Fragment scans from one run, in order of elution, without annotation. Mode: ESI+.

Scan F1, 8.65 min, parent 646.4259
WEAK, ≤ 5 %: 89.0649 99.0498 133.0929 265.2665 311.3028 393.2284 437.2586
MEDIUM, 5–25 %: 310.2999
VERY STRONG, > 60 %: 309.2953 646.4245

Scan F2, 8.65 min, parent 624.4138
WEAK, ≤ 5 %: 133.0928 311.3033 478.0147 558.0472
MEDIUM, 5–25 %: 310.2994 540.0343
STRONG, 25–60 %: 309.2952
VERY STRONG, > 60 %: 622.0617 624.4096

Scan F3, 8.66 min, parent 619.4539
WEAK, ≤ 5 %: 89.0649 155.0785 311.3027 476.0191 478.0156 558.0449
MEDIUM, 5–25 %: 133.0930 310.2989 540.0350
VERY STRONG, > 60 %: 309.2954

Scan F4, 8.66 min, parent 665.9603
WEAK, ≤ 5 %: 89.0652 144.0850 311.2986 393.2290 602.3960
MEDIUM, 5–25 %: 133.0926 177.1212 310.2981
VERY STRONG, > 60 %: 309.2955

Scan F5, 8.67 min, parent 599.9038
WEAK, ≤ 5 %: 89.0624 99.0467 177.1175 265.2611 311.2955
MEDIUM, 5–25 %: 133.0897 310.2913
VERY STRONG, > 60 %: 309.2882

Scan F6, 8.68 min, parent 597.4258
WEAK, ≤ 5 %: 89.0626 155.0748 177.1175 265.2603 311.2948
MEDIUM, 5–25 %: 133.0892 310.2912
VERY STRONG, > 60 %: 309.2880

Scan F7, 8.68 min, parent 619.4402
WEAK, ≤ 5 %: 89.0631 393.9819 456.0006 476.0084
MEDIUM, 5–25 %: 133.0904 310.2911 478.0033 540.0215 558.0324
VERY STRONG, > 60 %: 309.2881

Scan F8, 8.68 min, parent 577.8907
WEAK, ≤ 5 %: 89.0624 121.1041 135.1208 155.0748 177.1165 265.2606 311.2950
MEDIUM, 5–25 %: 133.0901 310.2919
VERY STRONG, > 60 %: 309.2882

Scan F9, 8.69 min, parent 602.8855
WEAK, ≤ 5 %: 89.0619 133.0897 265.2609 311.2942 479.2620
MEDIUM, 5–25 %: 310.2921
VERY STRONG, > 60 %: 309.2884 602.8832

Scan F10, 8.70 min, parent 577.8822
WEAK, ≤ 5 %: 89.0611 99.0457 177.1151 265.2560 311.2916
MEDIUM, 5–25 %: 133.0878 310.2870
VERY STRONG, > 60 %: 309.2840

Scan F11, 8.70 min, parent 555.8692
WEAK, ≤ 5 %: 89.0615 121.1032 155.0725 177.1157 265.2578 311.2915
MEDIUM, 5–25 %: 133.0881 310.2871
VERY STRONG, > 60 %: 309.2841

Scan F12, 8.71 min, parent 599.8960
WEAK, ≤ 5 %: 89.0612 177.1161 311.2883 349.1896
MEDIUM, 5–25 %: 133.0885 310.2881
VERY STRONG, > 60 %: 309.2842

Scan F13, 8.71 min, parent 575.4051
WEAK, ≤ 5 %: 89.0616 95.0869 121.1030 135.1187 177.1152 265.2577 311.2898
MEDIUM, 5–25 %: 133.0882 310.2874
VERY STRONG, > 60 %: 309.2842

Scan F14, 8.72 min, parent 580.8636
WEAK, ≤ 5 %: 89.0610 177.1140 265.2550 311.2905 349.1897
MEDIUM, 5–25 %: 133.0884 310.2875
STRONG, 25–60 %: 580.8615
VERY STRONG, > 60 %: 309.2841

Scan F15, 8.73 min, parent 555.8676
WEAK, ≤ 5 %: 89.0613 99.0458 135.1195 155.0721 177.1143 265.2559 311.2895
MEDIUM, 5–25 %: 133.0882 310.2869
VERY STRONG, > 60 %: 309.2833

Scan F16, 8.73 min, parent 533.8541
WEAK, ≤ 5 %: 87.0452 89.0612 99.0450 109.1024 135.1196 265.2560 311.2909
MEDIUM, 5–25 %: 133.0884 310.2866
VERY STRONG, > 60 %: 309.2832

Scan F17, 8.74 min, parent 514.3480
WEAK, ≤ 5 %: 89.0607 95.0870 111.0459 121.1032 133.0882 135.1180 265.2558 311.2913
MEDIUM, 5–25 %: 310.2865
VERY STRONG, > 60 %: 309.2831

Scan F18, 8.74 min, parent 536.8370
WEAK, ≤ 5 %: 89.0609 99.0449 121.1028 133.0877 265.2574 311.2903
STRONG, 25–60 %: 310.2863 536.8325
VERY STRONG, > 60 %: 309.2835

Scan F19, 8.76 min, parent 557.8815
WEAK, ≤ 5 %: 109.1020 177.1148 265.2549 311.2894
MEDIUM, 5–25 %: 89.0611 133.0874 310.2857
VERY STRONG, > 60 %: 309.2821

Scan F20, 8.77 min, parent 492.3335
WEAK, ≤ 5 %: 89.0604 109.1041 121.1023 133.0865 135.1198 265.2554 311.2860 489.7957
MEDIUM, 5–25 %: 310.2856
VERY STRONG, > 60 %: 309.2822

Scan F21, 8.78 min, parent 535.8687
WEAK, ≤ 5 %: 121.1024 135.1182 177.1139 265.2571 311.2889 393.2129
MEDIUM, 5–25 %: 89.0609 133.0875 310.2859
VERY STRONG, > 60 %: 309.2827

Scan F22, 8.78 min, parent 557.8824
WEAK, ≤ 5 %: 97.1026 135.1170 177.1141 265.2554 311.2892 393.2152
MEDIUM, 5–25 %: 89.0611 133.0873 310.2860
VERY STRONG, > 60 %: 309.2825

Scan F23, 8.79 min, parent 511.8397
WEAK, ≤ 5 %: 89.0607 121.1025 135.1176 177.1143 265.2563 311.2891 393.2129
MEDIUM, 5–25 %: 133.0881 310.2861
VERY STRONG, > 60 %: 309.2826

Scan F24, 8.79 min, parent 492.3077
WEAK, ≤ 5 %: 89.0610 109.1020 121.1015 135.1179 265.2563
MEDIUM, 5–25 %: 133.0872 310.2851 492.3053
VERY STRONG, > 60 %: 309.2826

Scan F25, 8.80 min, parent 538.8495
WEAK, ≤ 5 %: 133.0868 135.1175 311.2901 349.1892 393.2145
MEDIUM, 5–25 %: 536.3327 536.8333
STRONG, 25–60 %: 310.2863 538.8481
VERY STRONG, > 60 %: 309.2825

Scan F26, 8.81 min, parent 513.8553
WEAK, ≤ 5 %: 95.0863 121.1025 135.1183 177.1129 311.2886 393.2123
MEDIUM, 5–25 %: 89.0611 133.0867
STRONG, 25–60 %: 310.2857
VERY STRONG, > 60 %: 309.2826

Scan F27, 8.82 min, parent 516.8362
WEAK, ≤ 5 %: 89.0615 133.0874 265.2544 311.2892 349.1888 514.8163
MEDIUM, 5–25 %: 514.3177
STRONG, 25–60 %: 310.2859 516.8347
VERY STRONG, > 60 %: 309.2826

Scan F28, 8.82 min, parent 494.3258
WEAK, ≤ 5 %: 89.0610 121.1025 135.1180 265.2538 311.2904 492.3040
MEDIUM, 5–25 %: 133.0881 310.2860
VERY STRONG, > 60 %: 309.2827 494.3195

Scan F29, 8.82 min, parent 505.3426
WEAK, ≤ 5 %: 83.0844 95.0877 135.1189 177.1136 311.2909 349.1849
MEDIUM, 5–25 %: 89.0616 133.0865 310.2866
VERY STRONG, > 60 %: 309.2832

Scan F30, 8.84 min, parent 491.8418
WEAK, ≤ 5 %: 95.0893 121.1030 135.1185 149.1353 265.2579 311.2901
MEDIUM, 5–25 %: 89.0610 133.0872 310.2848
VERY STRONG, > 60 %: 309.2820

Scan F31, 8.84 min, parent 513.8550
WEAK, ≤ 5 %: 95.0852 135.1170 177.1143 265.2546 311.2843 349.1906
MEDIUM, 5–25 %: 89.0614 133.0860 310.2863
VERY STRONG, > 60 %: 309.2820

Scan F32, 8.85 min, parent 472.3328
WEAK, ≤ 5 %: 121.1036 135.1188 161.0654 196.0868 265.2560
MEDIUM, 5–25 %: 133.0883 469.3008 469.8008
STRONG, 25–60 %: 310.2845
VERY STRONG, > 60 %: 309.2825

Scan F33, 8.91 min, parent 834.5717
WEAK, ≤ 5 %: 311.2881 830.5415 831.5446
MEDIUM, 5–25 %: 309.2816 310.2863
VERY STRONG, > 60 %: 834.5722

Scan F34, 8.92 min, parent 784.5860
WEAK, ≤ 5 %: 89.0607 177.1135 184.0756 311.2889 353.3085 767.5578
MEDIUM, 5–25 %: 133.0871 310.2858 784.5864
VERY STRONG, > 60 %: 309.2821

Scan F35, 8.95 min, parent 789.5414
WEAK, ≤ 5 %: 311.2899 606.5590
MEDIUM, 5–25 %: 309.2821 310.2864 605.5573 785.5104 786.5125 787.5175
STRONG, 25–60 %: 184.0750
VERY STRONG, > 60 %: 789.5416

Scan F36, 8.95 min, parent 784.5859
WEAK, ≤ 5 %: 89.0606 177.1144 311.2874 767.5620
MEDIUM, 5–25 %: 133.0865 784.5842
STRONG, 25–60 %: 184.0756 310.2855
VERY STRONG, > 60 %: 309.2822

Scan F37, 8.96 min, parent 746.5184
WEAK, ≤ 5 %: 309.2831 310.2879 311.2885 742.4868 743.4900
MEDIUM, 5–25 %: 184.0748
VERY STRONG, > 60 %: 746.5182

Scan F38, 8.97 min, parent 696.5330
WEAK, ≤ 5 %: 89.0611 133.0879 177.1129 311.2894 696.5316
MEDIUM, 5–25 %: 310.2854
VERY STRONG, > 60 %: 309.2824

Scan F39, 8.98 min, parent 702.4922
WEAK, ≤ 5 %: 309.2852 310.2846 311.2884 699.4569
STRONG, 25–60 %: 184.0755
VERY STRONG, > 60 %: 702.4909

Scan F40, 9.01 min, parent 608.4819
WEAK, ≤ 5 %: 133.0852 311.2862
MEDIUM, 5–25 %: 310.2863
VERY STRONG, > 60 %: 309.2825

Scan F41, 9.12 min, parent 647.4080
WEAK, ≤ 5 %: 99.0456 481.2701 645.4662
MEDIUM, 5–25 %: 133.0874 309.2806 312.3007
STRONG, 25–60 %: 311.2973
VERY STRONG, > 60 %: 647.4036

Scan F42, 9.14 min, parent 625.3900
WEAK, ≤ 5 %: 311.2971 393.9742 455.9920 475.9980 477.9954 558.0207
MEDIUM, 5–25 %: 540.0104 625.3916
STRONG, 25–60 %: 623.0376
VERY STRONG, > 60 %: 622.0341

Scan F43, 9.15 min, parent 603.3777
WEAK, ≤ 5 %: 89.0588 133.1013 165.0917 221.1544 309.2832 310.2900 349.1847
MEDIUM, 5–25 %: 312.3016
STRONG, 25–60 %: 311.2977
VERY STRONG, > 60 %: 603.3778

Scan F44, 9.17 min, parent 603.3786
WEAK, ≤ 5 %: 99.0442 111.0457 133.0849 310.2794 479.2480 601.4196
MEDIUM, 5–25 %: 309.2817 312.3001
STRONG, 25–60 %: 311.2972
VERY STRONG, > 60 %: 603.3784

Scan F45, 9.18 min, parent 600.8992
WEAK, ≤ 5 %: 155.0717 203.0551 221.1564 310.2850 423.3564
MEDIUM, 5–25 %: 89.0608 133.0857 309.2825 312.3007
VERY STRONG, > 60 %: 311.2976

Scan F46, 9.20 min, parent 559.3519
WEAK, ≤ 5 %: 89.0618 95.0842 109.1017 310.2808 349.1865 435.2247
MEDIUM, 5–25 %: 309.2797 312.3012
STRONG, 25–60 %: 311.2975
VERY STRONG, > 60 %: 559.3513

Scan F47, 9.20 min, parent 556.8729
WEAK, ≤ 5 %: 89.0605 177.1125 391.1946
MEDIUM, 5–25 %: 133.0883 309.2786 312.3017
VERY STRONG, > 60 %: 311.2981

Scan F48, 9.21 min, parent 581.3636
MEDIUM, 5–25 %: 89.0590 133.0862 137.0619 177.1146 310.2835 377.2163
STRONG, 25–60 %: 309.2821 312.3020
VERY STRONG, > 60 %: 311.2981 581.3644

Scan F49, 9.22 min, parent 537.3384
WEAK, ≤ 5 %: 177.1165 309.2793 313.3023 391.1941
MEDIUM, 5–25 %: 312.3002
STRONG, 25–60 %: 311.2961
VERY STRONG, > 60 %: 537.3367

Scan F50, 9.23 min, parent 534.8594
MEDIUM, 5–25 %: 309.2847 312.3045
VERY STRONG, > 60 %: 311.2971

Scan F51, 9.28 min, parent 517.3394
WEAK, ≤ 5 %: 133.0860
MEDIUM, 5–25 %: 184.0739 312.3039 515.3225 515.8126
VERY STRONG, > 60 %: 311.2981 517.3404

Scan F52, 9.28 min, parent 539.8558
MEDIUM, 5–25 %: 312.3001 537.3381 537.8295
VERY STRONG, > 60 %: 311.2981 539.8551

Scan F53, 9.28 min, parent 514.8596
WEAK, ≤ 5 %: 89.0605 133.0865 377.2195
MEDIUM, 5–25 %: 309.2800 312.3016
VERY STRONG, > 60 %: 311.2973

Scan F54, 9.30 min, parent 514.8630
MEDIUM, 5–25 %: 312.2995 333.2024
VERY STRONG, > 60 %: 311.2958

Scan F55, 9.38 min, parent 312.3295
MEDIUM, 5–25 %: 88.0770
VERY STRONG, > 60 %: 312.3284

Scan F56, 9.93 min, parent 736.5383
WEAK, ≤ 5 %: 185.0767 306.2845 439.3789 554.5181 597.4911 601.5263 733.5760 734.5848
MEDIUM, 5–25 %: 184.0737
VERY STRONG, > 60 %: 736.5385

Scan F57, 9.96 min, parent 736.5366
WEAK, ≤ 5 %: 123.0600 124.9996 184.0376 439.3828 465.4068 733.5945 734.5764
MEDIUM, 5–25 %: 601.5209
STRONG, 25–60 %: 184.0748
VERY STRONG, > 60 %: 736.5388

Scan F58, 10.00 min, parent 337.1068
STRONG, 25–60 %: 125.0956
VERY STRONG, > 60 %: 88.0746 111.0818

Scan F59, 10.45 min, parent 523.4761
STRONG, 25–60 %: 95.0879 184.0742
VERY STRONG, > 60 %: 523.4728

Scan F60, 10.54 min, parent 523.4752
MEDIUM, 5–25 %: 81.0684 85.1030 109.1023 211.2052 381.3299
STRONG, 25–60 %: 95.0864
VERY STRONG, > 60 %: 523.4723

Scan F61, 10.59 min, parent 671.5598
MEDIUM, 5–25 %: 211.2073 327.2539 356.2919 384.3179 411.3506 524.4788 668.4549
STRONG, 25–60 %: 383.3200 523.4757
VERY STRONG, > 60 %: 355.2848

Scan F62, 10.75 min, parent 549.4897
STRONG, 25–60 %: 95.0848 121.1040
VERY STRONG, > 60 %: 493.9967 549.4869

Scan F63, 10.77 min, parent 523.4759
STRONG, 25–60 %: 109.1029 211.2084
VERY STRONG, > 60 %: 523.4728

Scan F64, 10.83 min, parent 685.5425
WEAK, ≤ 5 %: 382.3083 577.5137 597.4791
MEDIUM, 5–25 %: 381.3025 383.3177 407.3143 575.5103 576.4960 683.4359
VERY STRONG, > 60 %: 685.5396

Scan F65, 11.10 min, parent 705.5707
MEDIUM, 5–25 %: 155.0687 184.0726 355.2859 409.3310 449.3285 551.5057 552.5128 573.4825 601.5291
VERY STRONG, > 60 %: 705.5677

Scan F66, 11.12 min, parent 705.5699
MEDIUM, 5–25 %: 155.0708 184.0739 355.2841 409.3356 449.3269 450.3286 551.5092 573.4932 574.4921
VERY STRONG, > 60 %: 705.5676

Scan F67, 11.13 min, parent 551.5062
MEDIUM, 5–25 %: 95.0860 109.1039
STRONG, 25–60 %: 239.2373
VERY STRONG, > 60 %: 551.5074

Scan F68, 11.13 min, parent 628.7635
MEDIUM, 5–25 %: 351.2263 380.2478 389.2478 409.2706 447.2971 448.2968 505.3394 563.3798 621.4202
VERY STRONG, > 60 %: 628.7626

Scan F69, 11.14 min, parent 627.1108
MEDIUM, 5–25 %: 389.2572 438.2863 447.2973 542.0178 563.3712 623.0391 624.4143 624.7516 625.0433
VERY STRONG, > 60 %: 624.0346

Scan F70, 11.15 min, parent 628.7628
MEDIUM, 5–25 %: 342.2219 351.2297 380.2475 389.2453 438.2943 447.2978 505.3302 621.4297 622.4252
VERY STRONG, > 60 %: 628.7642

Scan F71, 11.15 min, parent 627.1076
WEAK, ≤ 5 %: 624.4147
MEDIUM, 5–25 %: 389.2525 447.2947 542.0121 563.3778 621.4246 623.0340 623.9519 625.0451
VERY STRONG, > 60 %: 624.0367

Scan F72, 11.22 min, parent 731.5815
MEDIUM, 5–25 %: 155.0668 184.0742 355.2913 449.3238 475.3504 577.5167 579.5267 599.5057 729.7939
VERY STRONG, > 60 %: 731.5854

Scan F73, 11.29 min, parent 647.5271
WEAK, ≤ 5 %: 117.0793 157.1223 369.2984 383.3217 391.2838 505.3354 563.3885 645.5194
MEDIUM, 5–25 %: 537.4924
VERY STRONG, > 60 %: 647.5270

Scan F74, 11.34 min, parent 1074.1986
WEAK, ≤ 5 %: 89.0606 311.2913 994.6411
MEDIUM, 5–25 %: 133.0878 307.2661 310.2839 1071.2146 1072.2152
VERY STRONG, > 60 %: 309.2810 1074.1982

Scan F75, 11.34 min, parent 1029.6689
WEAK, ≤ 5 %: 177.1154 950.6094
MEDIUM, 5–25 %: 133.0858 283.2621 307.2653 310.2814 1027.1927 1027.6926
VERY STRONG, > 60 %: 309.2813 1029.6680

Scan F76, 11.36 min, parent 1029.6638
WEAK, ≤ 5 %: 265.2547 569.3183 950.6190
MEDIUM, 5–25 %: 133.0854 307.2635 310.2851 1027.1874 1027.6888
VERY STRONG, > 60 %: 309.2812 1029.6689

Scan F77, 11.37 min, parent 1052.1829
WEAK, ≤ 5 %: 964.6361 972.6228 973.1343 1049.2007 1050.2104
MEDIUM, 5–25 %: 133.0860 310.2839 1049.7032
VERY STRONG, > 60 %: 309.2804 1052.1810

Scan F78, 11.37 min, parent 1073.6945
MEDIUM, 5–25 %: 133.0873 307.2657 310.2854 985.6409 986.1401 986.6453 987.1472 1071.7209
VERY STRONG, > 60 %: 309.2809 1073.6915

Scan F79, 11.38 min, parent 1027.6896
WEAK, ≤ 5 %: 177.1122 353.3069 1027.6821
MEDIUM, 5–25 %: 133.0846 307.2617 310.2832 941.6177 942.1210 942.6226
VERY STRONG, > 60 %: 309.2807

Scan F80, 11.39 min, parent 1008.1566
WEAK, ≤ 5 %: 177.1116 311.2887 1005.1663 1006.1813
MEDIUM, 5–25 %: 133.0880 307.2665 310.2843 1005.6770
VERY STRONG, > 60 %: 309.2814 1008.1560

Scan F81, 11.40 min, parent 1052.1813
WEAK, ≤ 5 %: 133.0862 177.1134
MEDIUM, 5–25 %: 307.2682 310.2834 964.1253 964.6319 972.6331 1049.6971
VERY STRONG, > 60 %: 309.2805 1052.1829

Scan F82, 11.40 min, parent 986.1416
WEAK, ≤ 5 %: 133.0863 283.2631 349.1805 983.1750 984.1652
MEDIUM, 5–25 %: 307.2674 310.2853 983.6502
VERY STRONG, > 60 %: 309.2806 986.1431

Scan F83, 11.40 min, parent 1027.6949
WEAK, ≤ 5 %: 177.1111 291.2667
MEDIUM, 5–25 %: 133.0872 307.2642 941.6130 942.1166 942.6193 1027.6924
STRONG, 25–60 %: 310.2852
VERY STRONG, > 60 %: 309.2815

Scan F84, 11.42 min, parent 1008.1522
WEAK, ≤ 5 %: 307.2670 525.2937 928.6153 1005.1945 1005.6737 1006.1804
MEDIUM, 5–25 %: 133.0870 310.2859
VERY STRONG, > 60 %: 309.2811 1008.1564

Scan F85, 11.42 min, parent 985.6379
WEAK, ≤ 5 %: 133.0865 265.2496 975.1537
MEDIUM, 5–25 %: 177.1141 307.2643 310.2849 983.1715 983.6677
VERY STRONG, > 60 %: 309.2810 985.6411

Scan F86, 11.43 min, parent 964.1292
WEAK, ≤ 5 %: 265.2544 307.2662 962.1580
MEDIUM, 5–25 %: 310.2815 960.1437 960.6611 961.1714 961.6710
VERY STRONG, > 60 %: 309.2807 964.1282

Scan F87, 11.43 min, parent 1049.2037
MEDIUM, 5–25 %: 133.0858 307.2648 310.2867 525.2953 965.1340 965.6371
STRONG, 25–60 %: 963.6277 964.6302
VERY STRONG, > 60 %: 309.2820 964.1298

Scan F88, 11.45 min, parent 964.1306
WEAK, ≤ 5 %: 133.0856 960.1528 962.1689
MEDIUM, 5–25 %: 307.2637 310.2856 960.6600 961.1682 961.6641
VERY STRONG, > 60 %: 309.2811 964.1271

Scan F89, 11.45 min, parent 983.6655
WEAK, ≤ 5 %: 177.1126 265.2557
MEDIUM, 5–25 %: 133.0849 307.2648 310.2846 525.2922 897.5850 898.0838 898.5938
VERY STRONG, > 60 %: 309.2809

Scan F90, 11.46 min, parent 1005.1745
MEDIUM, 5–25 %: 133.0878 177.1159 307.2609 349.1816 920.6076 921.1121
STRONG, 25–60 %: 310.2842 919.6042 920.1078
VERY STRONG, > 60 %: 309.2815

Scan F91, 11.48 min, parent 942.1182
WEAK, ≤ 5 %: 265.2576 307.2621 311.2892 353.3044 920.1135 939.6460
MEDIUM, 5–25 %: 133.0870 310.2852
VERY STRONG, > 60 %: 309.2817 942.1157

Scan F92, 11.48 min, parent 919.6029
WEAK, ≤ 5 %: 133.0853 247.2416 265.2578 311.2880 481.2689 525.2921 917.5995
MEDIUM, 5–25 %: 310.2836
STRONG, 25–60 %: 309.2808
VERY STRONG, > 60 %: 919.6014

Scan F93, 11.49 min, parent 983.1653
WEAK, ≤ 5 %: 393.2141 569.3176
MEDIUM, 5–25 %: 133.0864 307.2675 310.2855 481.2662 898.5941
STRONG, 25–60 %: 897.5872 898.0897
VERY STRONG, > 60 %: 309.2807

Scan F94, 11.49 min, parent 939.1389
WEAK, ≤ 5 %: 177.1115 307.2601 481.2624 569.3181 853.5740 854.0759 939.1378
MEDIUM, 5–25 %: 133.0856 310.2856
VERY STRONG, > 60 %: 309.2818

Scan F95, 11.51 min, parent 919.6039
WEAK, ≤ 5 %: 89.0624 133.0852 265.2574 307.2632 481.2547 525.2850 917.6269
MEDIUM, 5–25 %: 310.2852
VERY STRONG, > 60 %: 309.2811 919.6001

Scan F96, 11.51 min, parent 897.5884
WEAK, ≤ 5 %: 87.0461 133.0890 265.2493 309.2223 673.5490 838.2377 895.6241
MEDIUM, 5–25 %: 310.2820
STRONG, 25–60 %: 309.2798
VERY STRONG, > 60 %: 897.5866

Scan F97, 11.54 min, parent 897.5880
WEAK, ≤ 5 %: 121.1037 838.2292
MEDIUM, 5–25 %: 307.2644 310.2840
VERY STRONG, > 60 %: 309.2815 897.5887

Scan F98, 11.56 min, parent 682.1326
WEAK, ≤ 5 %: 460.8023
MEDIUM, 5–25 %: 491.3248 518.3542 621.4202
VERY STRONG, > 60 %: 682.1334

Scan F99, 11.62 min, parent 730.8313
MEDIUM, 5–25 %: 175.1351 184.0700 347.2138 447.3046 496.3265 562.3851 621.4152 674.5364
STRONG, 25–60 %: 673.5416
VERY STRONG, > 60 %: 730.8332

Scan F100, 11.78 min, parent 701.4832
MEDIUM, 5–25 %: 117.0931 409.2731 431.2802 431.7823 447.2935 496.8325 697.9985 698.5021 699.5632
VERY STRONG, > 60 %: 701.4784

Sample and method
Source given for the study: food metagenome
Instrument: maXis
Sample: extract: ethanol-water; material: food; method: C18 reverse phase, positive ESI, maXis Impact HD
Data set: GFOP - Food - Plate1-26;28
Keywords: Food, Global FoodOmics, GFOP, Beverage
